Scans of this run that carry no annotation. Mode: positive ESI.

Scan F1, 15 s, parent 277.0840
[50.0276,22]
[84.9117,38]
[124.9227,91]
[174.9445,48]
[176.9423,28]
[181.0169,40]
[202.8862,37]
[216.9527,29]
[218.8598,81]
[234.9614,31]
[241.2758,30]
[243.9605,75]
[258.9400,63]
[271.9568,100]

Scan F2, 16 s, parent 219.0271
[98.9755,62]
[116.9857,37]
[129.0032,38]
[134.9967,13]
[143.0191,13]
[147.0137,86]
[154.9419,13]
[158.9965,11]
[159.0142,25]
[161.0294,14]
[172.9524,47]
[176.9238,24]
[177.0072,11]
[177.0236,16]
[180.9046,14]
[190.9635,18]
[194.9344,44]
[219.0271,100]

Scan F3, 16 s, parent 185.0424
[73.0288,6]
[83.0218,20]
[87.0997,4]
[119.0190,15]
[125.0323,40]
[131.0188,16]
[140.0227,4]
[142.0593,4]
[145.0346,8]
[155.0186,6]
[156.9751,92]
[157.0342,9]
[162.0305,4]
[167.0185,4]
[173.0296,8]
[174.9856,91]
[179.9910,7]
[185.0423,100]

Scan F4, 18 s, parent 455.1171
[59.8992,4]
[102.8697,5]
[112.8960,16]
[142.9476,6]
[199.1006,5]
[214.8503,13]
[236.9054,6]
[274.8627,6]
[275.0219,10]
[290.8750,9]
[292.8742,12]
[308.1753,5]
[308.8798,5]
[335.0922,14]
[374.8981,13]
[436.7464,8]
[455.1169,100]

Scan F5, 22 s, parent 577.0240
[172.9523,4]
[196.9522,10]
[214.9632,20]
[298.9835,5]
[316.9944,11]
[359.0056,100]
[377.0162,10]
[419.0259,21]
[479.0457,31]

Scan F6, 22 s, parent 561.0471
[180.9748,4]
[198.9855,35]
[216.9960,7]
[222.9863,4]
[228.9958,3]
[240.9964,5]
[283.0068,39]
[301.0184,13]
[343.0282,100]
[361.0375,8]
[403.0496,14]
[463.0682,14]

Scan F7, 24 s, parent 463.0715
[161.0292,5]
[180.9751,10]
[198.9855,96]
[214.9638,8]
[216.9965,18]
[222.9854,10]
[228.9950,8]
[240.9953,12]
[263.7125,5]
[283.0069,61]
[301.0192,24]
[335.0387,5]
[343.0280,100]
[343.0689,7]
[365.0491,8]
[417.3914,6]
[421.2210,5]
[450.4391,6]

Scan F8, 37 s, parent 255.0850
[59.9510,6]
[109.0644,9]
[134.8779,8]
[167.0718,11]
[172.9525,20]
[177.0549,13]
[219.1506,11]
[223.8554,11]
[237.0754,15]
[237.1140,10]
[237.1584,10]
[255.0847,100]

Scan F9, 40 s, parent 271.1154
[71.9448,5]
[154.9418,7]
[156.0117,9]
[165.0547,6]
[167.0336,5]
[172.9525,17]
[190.9621,8]
[252.9186,9]
[253.0681,6]
[253.1548,6]
[271.1153,100]

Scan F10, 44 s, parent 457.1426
[137.1671,5]
[138.8877,5]
[172.9527,6]
[190.9610,6]
[199.0634,14]
[204.1766,5]
[215.0712,5]
[217.0749,22]
[245.0705,10]
[279.0290,20]
[297.0377,100]
[315.0432,46]
[375.8958,6]

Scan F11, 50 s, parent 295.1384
[125.0962,4]
[172.9533,3]
[192.0994,13]
[215.0234,3]
[215.0603,9]
[233.0708,4]
[235.1056,95]
[295.1394,100]

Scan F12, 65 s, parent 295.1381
[86.0965,14]
[192.0997,15]
[235.1057,100]
[295.1407,75]

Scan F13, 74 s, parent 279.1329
[123.0444,6]
[149.0237,19]
[167.0338,4]
[219.7818,4]
[279.1306,100]

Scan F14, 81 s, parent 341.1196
[114.9136,5]
[195.0989,33]
[281.1462,16]
[341.1187,100]

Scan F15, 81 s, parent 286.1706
[78.9528,4]
[87.0448,4]
[139.0400,3]
[200.1074,4]
[226.9634,5]
[244.9749,13]
[268.1605,14]
[286.1712,100]

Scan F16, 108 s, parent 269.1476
[209.1150,100]
[251.1257,14]

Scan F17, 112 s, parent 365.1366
[63.8942,1]
[85.0398,3]
[105.0031,2]
[125.8518,2]
[243.1002,4]
[347.1688,15]
[365.1366,100]

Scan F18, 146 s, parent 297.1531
[79.0544,6]
[83.0218,11]
[109.0373,4]
[123.0418,4]
[181.0502,3]
[194.1153,64]
[207.0992,3]
[237.1214,100]
[279.0883,3]
[279.1215,7]

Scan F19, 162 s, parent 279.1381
[81.0701,2]
[131.0491,2]
[199.0752,4]
[205.0648,4]
[209.0960,2]
[211.0755,7]
[219.0815,6]
[223.0758,12]
[223.1107,4]
[225.0913,4]
[233.0968,4]
[237.0913,31]
[250.0993,3]
[251.1072,7]
[251.1435,3]
[261.1279,34]
[277.1223,3]
[279.1403,100]

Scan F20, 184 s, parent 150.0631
[105.0333,21]
[106.0366,70]
[150.0628,100]

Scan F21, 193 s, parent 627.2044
[52.9524,3]
[79.0547,5]
[87.9856,4]
[114.0609,5]
[140.8394,4]
[167.0711,5]
[205.0475,100]
[207.0630,4]
[308.1580,5]
[317.0995,4]
[351.9040,5]
[366.4205,5]
[415.1363,10]
[429.1506,6]
[600.7613,5]
[627.2065,18]

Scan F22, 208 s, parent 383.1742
[185.0847,4]
[203.0955,20]
[221.1059,7]
[229.0750,48]
[247.0855,100]
[265.0962,7]
[270.1010,3]
[383.1692,25]

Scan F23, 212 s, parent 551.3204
[58.0887,6]
[73.0289,7]
[81.0339,6]
[83.0489,7]
[89.0599,21]
[96.8812,6]
[151.0750,11]
[167.0700,15]
[181.0499,11]
[207.0999,14]
[251.1253,9]
[265.1427,7]
[278.7667,8]
[435.2348,12]
[493.2781,13]
[551.3233,100]

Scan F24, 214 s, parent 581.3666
[79.0542,3]
[81.0339,4]
[89.0599,11]
[102.0678,4]
[137.0595,4]
[167.0706,3]
[184.0736,11]
[211.8094,4]
[366.7878,4]
[421.2579,4]
[465.2852,12]
[563.3652,5]
[581.3676,100]

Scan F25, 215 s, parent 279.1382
[81.0700,10]
[93.0704,7]
[95.0856,10]
[107.0855,10]
[109.0646,11]
[121.1012,9]
[133.1013,8]
[135.1172,7]
[149.0231,8]
[199.0760,7]
[211.0759,13]
[223.0758,36]
[225.0908,8]
[237.0910,24]
[251.1066,17]
[261.1266,18]
[261.1844,9]
[279.1360,100]

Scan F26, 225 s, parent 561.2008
[85.0652,3]
[89.0597,4]
[99.0447,4]
[125.0956,4]
[179.0016,9]
[191.9032,3]
[197.0121,46]
[215.0228,16]
[277.0757,3]
[295.0859,41]
[313.0962,13]
[323.0804,100]
[341.0922,14]

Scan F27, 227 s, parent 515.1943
[131.0013,3]
[179.0015,14]
[189.0433,10]
[191.0592,11]
[197.0123,84]
[209.0707,4]
[215.0230,29]
[261.1104,7]
[277.0740,4]
[295.0856,100]
[313.0955,28]
[345.0645,3]
[399.1111,15]
[515.1938,5]

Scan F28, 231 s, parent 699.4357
[229.0747,10]
[247.0869,6]
[269.1064,12]
[287.1170,3]
[333.1750,8]
[351.1845,13]
[369.1954,100]
[387.2058,32]
[410.2227,4]

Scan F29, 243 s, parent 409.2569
[71.0496,97]
[81.0701,71]
[83.0493,60]
[93.0699,50]
[95.0855,70]
[99.0443,71]
[101.0598,100]
[107.0857,69]
[109.1012,59]
[119.0853,60]
[123.0807,54]
[125.0963,87]
[127.1117,59]
[137.0962,88]
[153.0911,54]
[155.1068,61]
[257.0448,73]
[335.2175,48]

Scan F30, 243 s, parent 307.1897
[81.0700,6]
[93.0702,7]
[95.0493,7]
[95.0856,7]
[99.0440,6]
[99.0808,7]
[107.0859,7]
[123.0806,7]
[137.0598,6]
[149.0961,6]
[153.0910,6]
[161.0965,6]
[163.1119,6]
[191.1067,6]
[203.1066,6]
[221.1174,11]
[289.1799,16]
[307.1887,100]

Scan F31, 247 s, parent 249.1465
[81.0702,15]
[93.0699,14]
[95.0855,18]
[105.0701,13]
[107.0856,16]
[109.0649,13]
[109.1014,11]
[119.0856,10]
[121.1012,18]
[123.0805,12]
[133.1012,14]
[147.1167,14]
[151.1123,11]
[163.1118,23]
[189.1277,11]
[197.0124,13]
[231.1384,10]
[249.1472,100]

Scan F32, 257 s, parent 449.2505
[93.0699,55]
[99.0442,64]
[107.0851,82]
[109.0647,45]
[119.0856,54]
[123.0419,100]
[125.0964,59]
[147.0788,49]
[147.1180,46]
[149.0961,56]
[155.1063,45]
[163.0738,55]
[175.0730,99]
[233.1148,47]
[261.1467,73]
[305.1736,54]
[349.1980,66]
[389.2290,44]

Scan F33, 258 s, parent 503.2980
[89.0599,51]
[91.9054,50]
[93.0702,44]
[95.0859,48]
[97.1012,45]
[107.0858,75]
[109.1015,80]
[119.0855,49]
[121.1005,51]
[123.0802,46]
[125.0958,74]
[133.1012,68]
[136.8335,45]
[147.1172,77]
[149.0963,56]
[161.0967,44]
[445.2942,100]
[460.5174,44]

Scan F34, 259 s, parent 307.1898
[71.0859,14]
[81.0702,15]
[93.0700,13]
[95.0857,14]
[99.0805,18]
[105.0699,12]
[107.0859,15]
[109.1014,16]
[123.0805,21]
[137.0960,12]
[149.0598,29]
[151.0753,12]
[163.0755,35]
[191.1071,13]
[205.1227,34]
[271.1691,14]
[289.1797,61]
[307.1884,100]

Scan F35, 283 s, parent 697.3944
[142.0179,5]
[160.0283,9]
[275.1548,4]
[282.1754,4]
[300.1843,5]
[306.1742,22]
[322.1688,10]
[324.1850,100]
[340.1800,7]
[342.1956,23]
[347.2009,4]
[350.1647,6]
[368.1749,36]
[386.1857,11]
[433.2002,4]
[479.2074,8]
[506.3546,5]
[679.3887,4]

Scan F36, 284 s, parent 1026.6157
[160.0283,7]
[297.3347,3]
[300.1839,6]
[306.1738,23]
[322.1717,12]
[324.1851,100]
[340.1801,9]
[342.1956,24]
[350.1638,7]
[368.1745,44]
[386.1846,13]
[433.2005,4]
[479.2043,7]
[497.2191,6]
[506.3515,5]
[679.3931,5]
[697.3948,14]

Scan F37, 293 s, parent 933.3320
[76.0522,4]
[105.0335,10]
[149.0600,42]
[151.1982,5]
[179.0011,6]
[197.0125,42]
[201.8911,5]
[215.0229,20]
[223.0274,9]
[249.0422,7]
[267.0543,35]
[285.0644,17]
[327.0544,19]
[371.0807,46]
[446.1007,5]
[451.0373,57]
[469.0477,38]
[619.2264,100]

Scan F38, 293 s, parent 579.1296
[81.0338,5]
[105.0336,24]
[105.0700,5]
[150.9842,38]
[176.9997,5]
[182.9741,7]
[194.9739,7]
[195.0111,5]
[200.9845,3]
[212.9848,33]
[220.9898,13]
[239.0005,45]
[265.0161,48]
[277.1775,4]
[283.0266,100]
[306.0420,9]

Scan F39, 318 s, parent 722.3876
[89.0598,6]
[105.0336,94]
[107.0864,5]
[109.0100,5]
[163.0756,100]
[334.2054,11]
[342.8199,7]
[352.2166,15]
[365.1351,60]
[564.2491,7]

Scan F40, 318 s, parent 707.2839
[91.9047,5]
[95.0857,3]
[105.0336,60]
[125.0960,6]
[163.0754,23]
[184.0727,5]
[197.0119,5]
[227.1269,3]
[275.2002,5]
[365.1363,100]
[401.1674,11]
[419.1766,7]
[491.3397,3]
[529.4048,5]
[707.2920,10]

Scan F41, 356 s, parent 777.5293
[91.9045,4]
[179.0687,4]
[259.0336,4]
[315.0978,5]
[355.2823,100]
[389.1707,7]
[445.2332,52]
[777.5367,19]

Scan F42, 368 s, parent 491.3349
[57.0704,10]
[69.0701,7]
[71.0860,6]
[81.0702,7]
[89.0600,6]
[91.9057,8]
[95.0855,10]
[105.0700,6]
[107.0855,10]
[109.1014,8]
[127.1120,6]
[133.1015,7]
[147.1175,6]
[149.0961,6]
[149.1320,6]
[191.1076,5]
[209.1174,9]
[491.3355,100]

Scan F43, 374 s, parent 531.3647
[95.0856,5]
[128.9490,4]
[198.8622,5]
[233.1150,64]
[235.1323,6]
[257.8520,4]
[269.1301,5]
[319.2246,10]
[321.2396,18]
[531.3704,100]

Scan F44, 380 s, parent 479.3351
[123.0781,28]
[167.0679,12]
[183.0995,4]
[207.0994,100]
[221.1148,5]
[337.2352,13]
[479.3386,17]

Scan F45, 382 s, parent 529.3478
[51.9526,5]
[82.9115,6]
[85.1015,6]
[233.1152,26]
[287.9192,7]
[306.8059,6]
[319.2250,91]
[344.1325,7]
[474.2281,7]
[529.3517,100]

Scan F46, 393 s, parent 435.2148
[81.0702,8]
[91.9055,6]
[95.0856,6]
[106.1374,6]
[417.3366,15]
[435.2151,100]

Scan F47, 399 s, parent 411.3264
[69.0702,42]
[81.0702,53]
[95.0856,85]
[107.0857,64]
[109.1014,72]
[119.0858,40]
[121.1012,100]
[123.1170,40]
[133.1013,76]
[135.1169,62]
[147.1167,49]
[159.1169,49]
[161.1327,55]
[189.1644,44]
[201.1635,71]
[229.1957,36]
[323.2737,38]
[324.2812,35]

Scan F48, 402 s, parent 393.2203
[81.0702,3]
[95.0854,3]
[155.0107,5]
[307.1354,13]
[309.1515,22]
[311.1661,17]
[325.1469,4]
[327.1623,15]
[329.1776,100]
[347.1888,45]
[352.1930,6]
[365.1997,6]

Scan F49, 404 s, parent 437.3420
[57.0704,9]
[67.0546,9]
[95.0857,29]
[107.0855,9]
[109.1012,10]
[121.1015,10]
[123.1164,13]
[133.1014,8]
[135.1165,9]
[147.1173,9]
[149.1330,10]
[159.1164,8]
[187.1481,13]
[189.1643,8]
[213.1647,8]
[311.2738,8]
[419.3318,21]
[437.3451,100]

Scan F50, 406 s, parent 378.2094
[72.9376,4]
[89.0599,4]
[90.9473,4]
[179.0521,4]
[237.0576,3]
[243.0674,3]
[255.0680,5]
[257.0829,4]
[333.1515,13]
[335.1672,59]
[337.1052,20]
[337.1828,97]
[353.1775,11]
[355.1936,100]
[378.2098,10]

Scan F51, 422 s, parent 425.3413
[57.0704,22]
[69.0704,16]
[81.0701,25]
[83.0860,9]
[91.9047,13]
[95.0855,29]
[107.0856,15]
[109.1012,21]
[119.0856,12]
[121.1012,21]
[123.1167,16]
[133.1010,13]
[135.1165,16]
[147.1168,16]
[161.1327,10]
[189.1645,12]
[407.3300,10]
[425.3370,100]

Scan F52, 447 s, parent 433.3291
[60.0223,5]
[62.9679,5]
[91.9037,15]
[132.0610,6]
[149.0573,73]
[151.0212,6]
[217.1919,7]
[239.1800,7]
[372.6804,7]
[433.3275,100]

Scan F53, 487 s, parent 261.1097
[91.9044,10]
[105.0020,5]
[111.0581,5]
[220.9637,6]
[238.8011,7]
[261.1096,100]

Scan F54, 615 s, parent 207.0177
[115.9641,100]
[116.9719,6]
[133.9747,42]
[156.9908,7]
[165.9910,8]
[184.0016,16]

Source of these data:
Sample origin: Homo sapiens
MS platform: Q Exactive
Study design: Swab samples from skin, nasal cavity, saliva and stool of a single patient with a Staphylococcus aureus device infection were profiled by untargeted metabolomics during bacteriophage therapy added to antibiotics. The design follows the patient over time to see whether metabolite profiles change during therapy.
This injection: method: C18 reverse phase, positive ESI, Q Exactive; material: saliva swab; time: day 34; clinical group: Staphylococcus aureus device infection; treatment: bacteriophage therapy with antibiotics; extract: methanol-water (4:1)
Data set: Bacteriophage
MassIVE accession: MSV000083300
